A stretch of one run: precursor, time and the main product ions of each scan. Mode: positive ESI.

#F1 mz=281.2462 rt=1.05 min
{121.029 32, 122.036 27, 123.034 32, 133.064 39, 149.023 515, 150.026 816, 151.028 999, 205.084 62, 206.087 98, 207.091 168, 239.148 30, 245.220 29, 263.237 51, 281.246 188}

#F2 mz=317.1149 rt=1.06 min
{69.070 8, 96.091 8, 133.096 9, 194.168 12, 246.229 22, 256.968 43, 264.246 22, 281.250 33, 282.250 245, 299.196 8, 299.244 9, 299.259 18, 300.263 106, 317.116 999}

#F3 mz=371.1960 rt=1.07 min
{59.062 532, 111.044 34, 129.065 39, 133.065 37, 175.013 79, 185.131 61, 221.153 56, 268.261 457, 275.278 45, 280.109 30, 315.136 196, 353.266 54, 353.336 44, 371.198 999}

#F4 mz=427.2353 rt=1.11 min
{59.063 221, 88.114 11, 119.090 16, 165.094 9, 233.230 5, 235.142 7, 273.053 14, 315.168 19, 329.122 45, 344.988 9, 385.175 34, 409.324 10, 427.235 999}

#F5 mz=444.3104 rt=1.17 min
{57.071 25, 89.060 31, 101.096 20, 121.064 57, 133.085 53, 165.090 57, 199.073 119, 209.114 30, 233.192 40, 277.217 53, 299.161 204, 315.180 442, 399.249 999, 427.304 671}

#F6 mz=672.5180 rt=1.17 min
{272.257 23, 273.257 23, 274.273 999, 299.162 20, 399.247 36, 531.372 146, 565.210 19, 581.209 21, 599.269 23, 613.312 33, 621.282 18, 655.313 113, 655.336 33, 672.513 209}

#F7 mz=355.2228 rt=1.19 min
{57.072 21, 59.062 17, 98.986 27, 101.097 25, 119.084 24, 143.009 22, 198.132 18, 199.073 289, 231.085 22, 255.134 160, 299.160 80, 337.282 28, 338.226 20, 355.224 999}

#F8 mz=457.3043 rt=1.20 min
{59.063 288, 199.075 10, 299.162 15, 399.251 113, 457.303 999}

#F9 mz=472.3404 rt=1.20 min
{74.097 127, 88.113 7, 119.085 36, 133.066 8, 199.072 27, 263.127 10, 299.154 10, 399.252 119, 427.324 10, 454.356 15, 455.222 18, 455.249 67, 455.334 16, 472.339 999}

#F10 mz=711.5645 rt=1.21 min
{142.157 12, 172.172 13, 313.234 337, 313.321 999, 421.235 60, 651.257 10, 711.562 221}

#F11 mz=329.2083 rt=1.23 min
{57.072 9, 98.984 47, 174.993 30, 176.984 14, 211.207 14, 250.996 13, 252.996 13, 268.264 858, 312.125 10, 312.225 11, 312.290 10, 329.206 999}

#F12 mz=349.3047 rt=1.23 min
{59.063 403, 69.069 18, 71.062 28, 119.094 30, 136.060 29, 137.068 29, 265.162 27, 289.152 28, 296.913 85, 307.188 72, 314.266 49, 332.228 40, 332.291 80, 349.303 999}

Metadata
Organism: Homo sapiens
Run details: treatment: BSA-oleate; strain: HuH-7_Lok; dose: 200 µM oleate for 24 h; medium: delipidated serum DMEM; material: HuH-7_Lok liver cell line cells; genotype: vector control
Data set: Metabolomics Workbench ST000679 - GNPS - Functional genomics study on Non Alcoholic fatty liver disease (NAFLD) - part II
